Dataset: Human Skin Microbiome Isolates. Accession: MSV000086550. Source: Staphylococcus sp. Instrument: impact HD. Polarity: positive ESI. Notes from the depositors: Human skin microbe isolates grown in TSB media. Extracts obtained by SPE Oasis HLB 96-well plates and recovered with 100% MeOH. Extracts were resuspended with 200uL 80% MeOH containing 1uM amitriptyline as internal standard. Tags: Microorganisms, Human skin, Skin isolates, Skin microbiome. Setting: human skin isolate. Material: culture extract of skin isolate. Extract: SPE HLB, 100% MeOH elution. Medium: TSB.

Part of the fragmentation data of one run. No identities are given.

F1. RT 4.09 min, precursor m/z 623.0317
VERY STRONG, over 60% at m/z 540.0035	623.0316.
STRONG, 25 to 60% at m/z 477.9847	558.0151.
MEDIUM, 5 to 25% at m/z 229.1367	289.9292	331.9430	351.9498	393.9624	413.9695	415.9655	455.9806	457.9788	475.9884	541.0074.
WEAK, up to 5% at m/z 287.9324	290.9142	353.9469	373.9567	395.9595	478.9825	581.2833.

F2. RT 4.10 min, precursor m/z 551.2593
VERY STRONG, over 60% at m/z 280.1304.
STRONG, 25 to 60% at m/z 308.1267.
MEDIUM, 5 to 25% at m/z 185.0484	213.0461	244.1121	264.0976	281.1331	309.1296.
WEAK, up to 5% at m/z 70.0266	130.0199	147.0496	167.0353	195.0344	214.0472	229.1366	245.1135	282.1364	292.0952	326.1956	436.2370	549.3222	549.3724.

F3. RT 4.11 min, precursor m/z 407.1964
VERY STRONG, over 60% at m/z 407.1964.
MEDIUM, 5 to 25% at m/z 264.1147	351.1314.
WEAK, up to 5% at m/z 70.0261	105.0370	120.0498	153.0745	169.1113	170.0312	197.1086	215.1180	222.0988	246.1043	265.1179	308.1090	333.1581	338.1759	350.1240	352.1380	353.1418	405.2149	405.2556.

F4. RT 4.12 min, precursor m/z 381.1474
VERY STRONG, over 60% at m/z 105.0010.
MEDIUM, 5 to 25% at m/z 106.0046	146.0075	209.0969	231.1057	280.1302	304.1049	381.1465.
WEAK, up to 5% at m/z 70.0266	72.0425	77.0008	153.0300	163.0361	185.0474	186.0817	191.0866	213.0444	224.0611	232.1083	237.0939	256.2139	281.1329.

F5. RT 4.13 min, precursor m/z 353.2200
VERY STRONG, over 60% at m/z 353.2196.
MEDIUM, 5 to 25% at m/z 116.0383	158.0675	175.0956	185.1088	208.0918	211.0299	254.0996	335.2072	351.2020.
WEAK, up to 5% at m/z 70.0280	110.0388	119.0538	130.9716	145.0747	148.9855	237.1391	245.1226	270.1712	298.2239	310.1075	340.2441.

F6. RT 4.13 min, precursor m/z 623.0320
VERY STRONG, over 60% at m/z 540.0037	623.0316.
STRONG, 25 to 60% at m/z 477.9844	558.0151.
MEDIUM, 5 to 25% at m/z 229.1362	281.1344	289.9299	331.9431	351.9498	393.9636	413.9703	415.9656	455.9831	457.9796	475.9895	541.0078.
WEAK, up to 5% at m/z 373.9550	395.9587.

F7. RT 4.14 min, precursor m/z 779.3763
VERY STRONG, over 60% at m/z 280.1305	308.1271.
MEDIUM, 5 to 25% at m/z 226.1000	281.1337	309.1299	355.1503	472.2351.
WEAK, up to 5% at m/z 115.0549	116.0393	183.1274	185.0483	198.1023	211.1241	213.0467	229.1371	244.1113	282.1375	310.1332	357.1684	375.1775	455.2092	473.2408.

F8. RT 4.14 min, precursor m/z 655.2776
VERY STRONG, over 60% at m/z 655.2764.
MEDIUM, 5 to 25% at m/z 229.1363	244.1124.
WEAK, up to 5% at m/z 86.0605	116.0393	147.0487	169.1074	183.1270	197.1076	211.1233	213.1396	245.0981	280.1298	301.1513	308.1251	326.1964	329.1496	344.1721	353.2196	360.1833	596.2627	652.3613.

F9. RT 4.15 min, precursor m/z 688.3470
VERY STRONG, over 60% at m/z 335.1395.
STRONG, 25 to 60% at m/z 183.1265	211.1243	363.1353.
MEDIUM, 5 to 25% at m/z 116.0396	229.1364	268.0571	326.1958	336.1419	364.1386	460.1927.
WEAK, up to 5% at m/z 70.0265	184.1299	212.1266	230.1377	240.0595	250.0461	269.0589	327.1986	337.1463	365.1413	461.1962.

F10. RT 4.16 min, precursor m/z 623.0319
VERY STRONG, over 60% at m/z 540.0037	623.0310.
STRONG, 25 to 60% at m/z 477.9847	558.0144.
MEDIUM, 5 to 25% at m/z 229.1363	289.9301	331.9419	351.9492	353.9477	393.9626	413.9706	415.9656	455.9830	457.9787	475.9894	541.0064.
WEAK, up to 5% at m/z 269.9228	290.9122	373.9555	395.9594	478.9842.

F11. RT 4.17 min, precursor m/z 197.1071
VERY STRONG, over 60% at m/z 154.0470.
STRONG, 25 to 60% at m/z 70.0263	98.0263	124.0823	197.1078.
MEDIUM, 5 to 25% at m/z 72.0423	98.9409	100.0431	111.9958	141.1109	153.0401	155.0488	169.1098.
WEAK, up to 5% at m/z 92.9863	107.0271	109.0714	137.0451	143.0445	152.0807	153.0766	180.0815	181.0511.

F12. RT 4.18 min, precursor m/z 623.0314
VERY STRONG, over 60% at m/z 540.0038	623.0314.
STRONG, 25 to 60% at m/z 477.9851	558.0153.
MEDIUM, 5 to 25% at m/z 289.9294	329.9479	331.9421	351.9500	353.9458	393.9619	413.9699	415.9646	455.9820	457.9763	475.9887	478.9826	541.0057.
WEAK, up to 5% at m/z 229.1349	287.9338	311.9346	333.9378	373.9563.

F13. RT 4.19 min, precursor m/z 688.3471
VERY STRONG, over 60% at m/z 335.1393.
STRONG, 25 to 60% at m/z 183.1266	211.1244	363.1356.
MEDIUM, 5 to 25% at m/z 70.0260	116.0392	229.1359	268.0559	326.1956	336.1434	364.1380	460.1921.
WEAK, up to 5% at m/z 184.1290	212.1261	230.0964	230.1404	240.0602	250.0441	327.2002	337.1469	365.1429	461.1951.

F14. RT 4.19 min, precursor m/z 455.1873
VERY STRONG, over 60% at m/z 280.1301.
STRONG, 25 to 60% at m/z 185.0482	213.0462	281.1328	296.0891.
MEDIUM, 5 to 25% at m/z 167.0361	186.0520	195.0339	212.0622	262.1173	297.0910	308.1266.
WEAK, up to 5% at m/z 86.0606	168.0404	196.0391	214.0501	224.0666	251.0954	263.1204	278.0760	282.1296	324.0863.

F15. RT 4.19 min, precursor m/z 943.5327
VERY STRONG, over 60% at m/z 423.3554	441.3670.
STRONG, 25 to 60% at m/z 424.3593.
MEDIUM, 5 to 25% at m/z 129.0253	140.9908	147.0382	159.0036	163.0357	177.1410	189.1408	203.1593	217.1752	219.1548	221.1718	229.1362	233.1733	247.1892	383.3228	405.3445	442.3713	581.3793	599.3899.

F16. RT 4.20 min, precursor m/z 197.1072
VERY STRONG, over 60% at m/z 154.0477.
STRONG, 25 to 60% at m/z 70.0266	98.0262	124.0824	169.1098	197.1061.
MEDIUM, 5 to 25% at m/z 72.0416	91.0200	98.9431	100.0421	108.0388	111.9965	124.9876	125.0410	126.0489	137.0408	141.1104	153.0397	155.0477	180.0787.
WEAK, up to 5% at m/z 122.0542	167.0434.

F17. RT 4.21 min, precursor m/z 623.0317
VERY STRONG, over 60% at m/z 540.0032	623.0316.
STRONG, 25 to 60% at m/z 477.9844	558.0151.
MEDIUM, 5 to 25% at m/z 269.9206	289.9293	331.9420	351.9510	393.9628	413.9692	415.9651	455.9825	457.9781	475.9889	541.0048.
WEAK, up to 5% at m/z 229.1366	290.9126	291.9233	311.9353	333.9395	395.9587	478.9817.

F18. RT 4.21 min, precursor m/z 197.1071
VERY STRONG, over 60% at m/z 154.0473.
STRONG, 25 to 60% at m/z 70.0264	98.0257	124.0819	169.1090	197.1069.
MEDIUM, 5 to 25% at m/z 72.0402	100.0451	111.9962	124.9901	137.0448	141.1106	148.9955	152.0786	153.0376	155.0473	180.0784.
WEAK, up to 5% at m/z 121.0457	126.0493	128.0594	134.9688	195.0903.

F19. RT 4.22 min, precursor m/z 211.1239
VERY STRONG, over 60% at m/z 122.0534.
MEDIUM, 5 to 25% at m/z 70.0265	86.0609	98.0263	114.0610	121.0470	138.1003	154.0469	169.0522	183.1258	211.1246.
WEAK, up to 5% at m/z 91.0184	92.9831	107.0282	111.9971	123.0587	127.0563	135.0624	153.0394	155.1288	193.0540	197.0871.

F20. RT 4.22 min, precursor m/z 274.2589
VERY STRONG, over 60% at m/z 274.2592.
MEDIUM, 5 to 25% at m/z 106.0537	256.2481.
WEAK, up to 5% at m/z 71.0255	88.0411	95.0516	102.0594	130.9719	133.0355	145.0730	148.9861	152.9797	166.9988	182.0722	183.0824	191.0630	203.0665	230.2284	233.1152	238.2460	257.2528.

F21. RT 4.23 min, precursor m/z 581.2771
VERY STRONG, over 60% at m/z 229.1365	297.1102	531.7412	579.3457.
STRONG, 25 to 60% at m/z 86.0618	116.0397	183.1268	215.1182	285.2278	298.1151	410.1819	532.2418	532.7451	566.3366	578.3358	581.2763.
MEDIUM, 5 to 25% at m/z 70.0265	211.1268	324.2011	395.6866	467.2228	523.2277.

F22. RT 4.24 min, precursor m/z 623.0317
VERY STRONG, over 60% at m/z 540.0032	623.0306.
STRONG, 25 to 60% at m/z 477.9858	558.0145.
MEDIUM, 5 to 25% at m/z 287.9337	289.9301	331.9429	351.9499	393.9622	413.9707	415.9647	455.9830	457.9777	475.9899	541.0061.
WEAK, up to 5% at m/z 269.9218	290.9139	291.9235	329.9485	353.9442	373.9550	395.9587.

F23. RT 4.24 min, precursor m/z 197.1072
VERY STRONG, over 60% at m/z 124.0821	154.0476.
STRONG, 25 to 60% at m/z 70.0269	98.0266	153.0394	169.1102	197.1067.
MEDIUM, 5 to 25% at m/z 72.0420	98.9429	100.0427	111.9946	126.0476	137.0478	141.1118	155.0505	156.0593	166.9987	195.0931.
WEAK, up to 5% at m/z 71.0302	110.0271	137.0768	180.0766.

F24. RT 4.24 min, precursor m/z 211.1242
VERY STRONG, over 60% at m/z 122.0539.
STRONG, 25 to 60% at m/z 154.0474.
MEDIUM, 5 to 25% at m/z 70.0268	86.0606	98.0270	114.0602	121.0450	123.0567	138.0994	169.0508	183.1255	211.1243.
WEAK, up to 5% at m/z 91.0185	105.0368	126.0465	127.0583	140.0210	153.0384	155.1272	167.0349	193.0543	197.0890.

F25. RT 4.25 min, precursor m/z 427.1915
VERY STRONG, over 60% at m/z 280.1301.
STRONG, 25 to 60% at m/z 185.0482.
MEDIUM, 5 to 25% at m/z 167.0358	195.0334	212.0613	213.0466	262.1190	281.1335.
WEAK, up to 5% at m/z 70.0273	86.0598	168.0391	169.0558	186.0521	196.0362	214.0478	215.1184	224.0605	252.0609	268.0907	282.1351	308.1250	309.1268.

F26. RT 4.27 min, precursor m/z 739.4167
VERY STRONG, over 60% at m/z 229.1362.
STRONG, 25 to 60% at m/z 273.1192	301.1172.
MEDIUM, 5 to 25% at m/z 70.0267	183.1271	211.1250	230.1394	274.1228	302.1201	398.1748	439.2843.
WEAK, up to 5% at m/z 188.0226	206.0362	212.1275	264.0984	292.0947	342.2300	391.2010	399.1767	440.2897	511.2633	644.0107.

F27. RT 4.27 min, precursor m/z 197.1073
VERY STRONG, over 60% at m/z 154.0475.
STRONG, 25 to 60% at m/z 70.0261	98.0263	124.0822	153.0406	169.1092	197.1069.
MEDIUM, 5 to 25% at m/z 72.0426	98.9414	100.0430	137.0427	141.1122	155.0502	180.0780.
WEAK, up to 5% at m/z 82.0275	92.9847	99.0291	111.9949	125.0405	134.0680	165.0510	182.0623.

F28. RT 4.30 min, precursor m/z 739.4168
VERY STRONG, over 60% at m/z 229.1364.
STRONG, 25 to 60% at m/z 273.1206	301.1161.
MEDIUM, 5 to 25% at m/z 70.0265	116.0397	183.1277	211.1239	230.1402	391.2000	398.1738	399.1795	439.2872	644.0040.
WEAK, up to 5% at m/z 184.1302	206.0374	227.0817	274.1234	302.1194	326.1961	511.2613	622.0322	645.0126.

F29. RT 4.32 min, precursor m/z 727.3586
VERY STRONG, over 60% at m/z 374.1520.
STRONG, 25 to 60% at m/z 183.1263	211.1240	375.1554	402.1480.
MEDIUM, 5 to 25% at m/z 116.0394	212.1272	229.1363	307.0710	326.1959	403.1507	499.2048.
WEAK, up to 5% at m/z 70.0262	184.1294	261.0618	279.0735	289.0591	308.0741	327.1974	376.1575	404.1567	500.2062.

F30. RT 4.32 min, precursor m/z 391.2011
VERY STRONG, over 60% at m/z 389.2139	391.2007.
MEDIUM, 5 to 25% at m/z 70.0253	93.0353	130.9729	148.9878	197.1045.
WEAK, up to 5% at m/z 84.0427	120.0511	145.0753	146.0321	192.0828	209.0422	211.1240	216.0783	317.1238	333.1874	373.1716.
